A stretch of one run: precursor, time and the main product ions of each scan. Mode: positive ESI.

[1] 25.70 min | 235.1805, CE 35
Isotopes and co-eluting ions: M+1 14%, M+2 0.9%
86.020 <100> | 151.066 <2> | 166.034 <14>

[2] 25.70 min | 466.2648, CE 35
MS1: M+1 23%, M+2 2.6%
137.138 <5> | 145.096 <5> | 154.021 <2> | 163.026 <9> | 181.137 <2> | 198.999 <2> | 217.072 <8> | 222.867 <3> | 241.001 <14> | 251.237 <3> | 258.266 <3> | 258.976 <39> | 269.140 <2> | 276.283 <2> | 276.967 <17> | 294.301 <12> | 295.013 <100> | 304.241 <2> | 312.815 <9> | 317.067 <5> | 330.086 <9> | 448.181 <3>

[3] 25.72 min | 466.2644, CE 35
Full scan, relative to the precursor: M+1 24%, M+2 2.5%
144.967 <5> | 154.098 <1> | 162.991 <12> | 181.069 <1> | 193.137 <1> | 199.046 <3> | 216.972 <10> | 223.013 <4> | 233.136 <1> | 241.082 <8> | 251.185 <2> | 258.249 <4> | 259.027 <35> | 269.147 <2> | 277.046 <16> | 294.316 <15> | 294.979 <100> | 299.031 <2> | 313.071 <4> | 316.992 <6> | 330.165 <10> | 448.354 <1>

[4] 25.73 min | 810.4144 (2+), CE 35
665.856 <9> | 666.603 <5> | 679.832 <25> | 680.525 <30> | 681.539 <3> | 722.596 <11> | 728.090 <4> | 736.553 <100> | 737.504 <18> | 788.102 <14> | 788.939 <4> | 793.164 <6> | 801.782 <26> | 802.593 <7> | 994.363 <4> | 1065.398 <8> | 1066.415 <5> | 1164.479 <17> | 1165.521 <12> | 1166.532 <3> | 1221.503 <7> | 1222.586 <5>

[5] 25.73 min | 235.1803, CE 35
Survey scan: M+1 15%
86.073 <75> | 87.063 <43> | 150.994 <14> | 166.079 <100> | 195.005 <1> | 221.020 <3>

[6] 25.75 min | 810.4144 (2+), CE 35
666.100 <12> | 667.077 <4> | 679.840 <25> | 680.470 <31> | 722.655 <13> | 723.605 <3> | 728.158 <4> | 736.565 <100> | 737.434 <14> | 738.060 <5> | 788.086 <13> | 793.221 <5> | 794.056 <3> | 801.734 <12> | 994.351 <4> | 1065.532 <8> | 1066.512 <4> | 1164.443 <17> | 1165.495 <12> | 1166.484 <4> | 1221.495 <6> | 1222.606 <6>

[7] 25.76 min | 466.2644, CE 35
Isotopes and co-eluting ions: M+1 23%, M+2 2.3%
137.081 <5> | 145.094 <4> | 162.942 <11> | 193.116 <1> | 199.025 <3> | 216.934 <9> | 222.968 <3> | 233.210 <1> | 240.931 <10> | 251.271 <2> | 259.102 <27> | 269.160 <2> | 276.954 <16> | 294.864 <100> | 312.208 <2> | 312.856 <7> | 316.965 <4> | 330.009 <8> | 447.147 <2> | 448.263 <1>

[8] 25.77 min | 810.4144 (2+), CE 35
308.191 <3> | 456.257 <3> | 665.868 <6> | 666.525 <9> | 680.138 <53> | 680.978 <7> | 722.706 <13> | 736.662 <100> | 737.507 <16> | 788.213 <15> | 788.947 <5> | 793.699 <5> | 801.859 <32> | 802.494 <23> | 994.510 <4> | 1065.408 <8> | 1066.472 <5> | 1164.458 <18> | 1165.477 <13> | 1166.449 <5> | 1221.481 <7> | 1222.538 <7>

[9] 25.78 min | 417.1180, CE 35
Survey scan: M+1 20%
267.187 <2> | 297.150 <34> | 298.122 <6> | 321.139 <31> | 322.083 <6> | 351.042 <58> | 352.120 <13> | 363.116 <20> | 364.118 <4> | 381.046 <22> | 382.185 <5> | 399.021 <100> | 400.096 <20>

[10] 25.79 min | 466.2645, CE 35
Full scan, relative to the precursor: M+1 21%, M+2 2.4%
137.176 <6> | 144.988 <4> | 162.935 <9> | 199.025 <3> | 216.981 <11> | 223.119 <3> | 240.943 <12> | 251.282 <2> | 258.961 <40> | 276.242 <2> | 276.942 <15> | 294.342 <18> | 294.956 <100> | 299.002 <1> | 303.190 <2> | 312.037 <2> | 312.804 <7> | 317.155 <6> | 330.040 <10> | 447.353 <2> | 448.507 <1> | 449.178 <2>

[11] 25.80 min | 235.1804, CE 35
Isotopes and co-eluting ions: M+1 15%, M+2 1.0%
86.084 <84> | 87.079 <37> | 151.017 <13> | 166.110 <100> | 221.180 <3>

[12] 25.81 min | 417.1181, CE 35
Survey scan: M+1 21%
267.196 <2> | 297.129 <35> | 298.150 <6> | 321.100 <29> | 322.187 <6> | 351.076 <59> | 352.107 <11> | 363.133 <18> | 364.229 <5> | 381.078 <20> | 382.157 <5> | 392.442 <1> | 399.069 <100> | 400.167 <19>

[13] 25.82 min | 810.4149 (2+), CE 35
665.803 <7> | 666.631 <8> | 679.775 <25> | 680.432 <24> | 681.033 <10> | 722.633 <14> | 727.699 <4> | 736.609 <100> | 737.603 <16> | 788.134 <16> | 789.071 <3> | 793.236 <4> | 794.024 <3> | 801.819 <13> | 994.378 <4> | 1065.468 <9> | 1066.491 <4> | 1164.503 <19> | 1165.541 <12> | 1166.539 <3> | 1221.622 <10> | 1222.557 <5>

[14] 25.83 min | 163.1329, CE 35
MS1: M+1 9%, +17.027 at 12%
89.046 <37> | 101.010 <10> | 107.092 <100> | 120.048 <2> | 121.154 <1> | 135.168 <2> | 144.017 <1> | 145.050 <6>

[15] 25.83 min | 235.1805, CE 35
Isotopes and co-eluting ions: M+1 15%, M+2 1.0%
86.077 <74> | 87.029 <39> | 151.070 <13> | 166.063 <100> | 221.151 <3>

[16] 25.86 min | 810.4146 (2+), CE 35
666.179 <15> | 680.137 <52> | 680.961 <12> | 722.362 <5> | 723.058 <11> | 736.692 <100> | 737.530 <18> | 787.815 <4> | 788.537 <14> | 793.238 <4> | 793.990 <4> | 801.757 <31> | 802.507 <33> | 994.387 <4> | 995.403 <3> | 1065.472 <8> | 1066.522 <6> | 1164.487 <17> | 1165.499 <17> | 1166.510 <5> | 1221.496 <6> | 1222.504 <8>

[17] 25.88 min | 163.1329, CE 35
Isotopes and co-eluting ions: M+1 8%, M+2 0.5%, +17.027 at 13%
89.058 <37> | 101.072 <11> | 107.049 <100> | 135.120 <1> | 145.087 <5>

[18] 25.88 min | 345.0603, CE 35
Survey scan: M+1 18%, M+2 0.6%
285.068 <1> | 313.050 <100> | 314.085 <25> | 315.174 <2> | 330.105 <68> | 331.157 <11>

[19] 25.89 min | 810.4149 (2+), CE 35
666.106 <15> | 680.065 <51> | 681.164 <9> | 722.583 <13> | 727.671 <5> | 728.579 <4> | 735.979 <4> | 736.591 <100> | 737.517 <19> | 787.773 <9> | 788.541 <11> | 793.133 <5> | 793.962 <5> | 801.845 <16> | 994.351 <5> | 1065.463 <9> | 1066.531 <4> | 1164.404 <20> | 1165.525 <12> | 1166.516 <5> | 1221.542 <9> | 1222.562 <6>

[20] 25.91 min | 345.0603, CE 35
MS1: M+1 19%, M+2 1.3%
285.043 <1> | 313.047 <100> | 314.091 <26> | 315.193 <2> | 330.068 <65> | 331.032 <11>

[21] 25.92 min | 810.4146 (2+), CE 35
665.820 <14> | 666.515 <13> | 679.795 <46> | 680.476 <51> | 681.477 <8> | 722.653 <27> | 736.352 <100> | 737.047 <88> | 737.993 <7> | 787.766 <16> | 788.507 <14> | 793.192 <9> | 793.933 <6> | 801.741 <27> | 994.403 <9> | 1065.491 <13> | 1066.363 <7> | 1164.497 <30> | 1165.502 <19> | 1166.551 <7> | 1221.457 <13> | 1222.476 <8>

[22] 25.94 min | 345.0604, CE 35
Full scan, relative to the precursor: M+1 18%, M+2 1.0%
313.113 <100> | 314.075 <21> | 315.070 <1> | 330.097 <62> | 331.173 <9>

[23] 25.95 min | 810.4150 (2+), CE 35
308.207 <6> | 666.161 <21> | 667.001 <6> | 679.822 <46> | 680.511 <50> | 722.659 <23> | 736.377 <100> | 737.034 <85> | 737.916 <8> | 787.924 <14> | 788.689 <12> | 793.149 <6> | 793.919 <6> | 801.744 <22> | 994.305 <7> | 1065.462 <13> | 1066.499 <7> | 1164.438 <31> | 1165.502 <20> | 1166.537 <6> | 1221.513 <12> | 1222.565 <9>

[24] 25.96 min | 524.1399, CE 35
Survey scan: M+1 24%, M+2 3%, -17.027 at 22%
345.111 <100> | 505.173 <4> | 506.326 <9> | 507.206 <1>

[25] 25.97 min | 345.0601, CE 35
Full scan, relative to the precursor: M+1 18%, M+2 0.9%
285.112 <1> | 313.056 <100> | 314.074 <25> | 315.219 <2> | 330.052 <65> | 331.007 <11>

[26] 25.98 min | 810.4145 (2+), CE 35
666.081 <12> | 667.116 <4> | 680.109 <51> | 681.152 <10> | 722.565 <13> | 723.573 <3> | 727.676 <4> | 736.583 <100> | 737.476 <20> | 788.028 <13> | 789.023 <3> | 793.206 <6> | 794.031 <3> | 801.747 <14> | 994.481 <5> | 1065.469 <10> | 1066.453 <4> | 1164.482 <17> | 1165.505 <13> | 1166.549 <4> | 1221.479 <6> | 1222.623 <5>

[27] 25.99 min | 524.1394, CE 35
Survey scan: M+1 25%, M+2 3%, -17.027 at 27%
345.165 <100> | 505.173 <5> | 506.178 <4> | 506.997 <5>

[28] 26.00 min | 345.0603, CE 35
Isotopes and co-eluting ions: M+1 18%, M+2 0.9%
285.044 <1> | 313.108 <100> | 314.104 <22> | 315.125 <2> | 330.098 <64> | 331.108 <10>

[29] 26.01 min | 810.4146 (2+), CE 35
665.877 <7> | 666.542 <9> | 679.882 <31> | 680.565 <27> | 722.409 <9> | 723.218 <8> | 727.771 <3> | 736.549 <100> | 737.502 <22> | 788.058 <14> | 789.077 <4> | 793.182 <5> | 801.381 <4> | 801.995 <13> | 994.379 <5> | 1065.321 <7> | 1066.358 <3> | 1164.517 <19> | 1165.557 <11> | 1166.460 <4> | 1221.505 <6> | 1222.547 <4>

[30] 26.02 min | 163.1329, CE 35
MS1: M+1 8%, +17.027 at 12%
55.079 <1> | 89.039 <36> | 100.977 <11> | 107.011 <100> | 116.030 <1> | 119.136 <1> | 120.049 <3> | 121.092 <2> | 135.059 <4> | 141.843 <1> | 142.981 <1> | 144.082 <3> | 144.993 <8>

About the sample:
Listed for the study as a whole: Jatropha curcas, blank sample
Instrument: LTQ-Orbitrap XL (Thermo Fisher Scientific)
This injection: isolate: KDRI2022_SE15_JC0001; organism: Jatropha curcas; tissue: fruit; dev stage: stage 1 (female flower-buds)
Title: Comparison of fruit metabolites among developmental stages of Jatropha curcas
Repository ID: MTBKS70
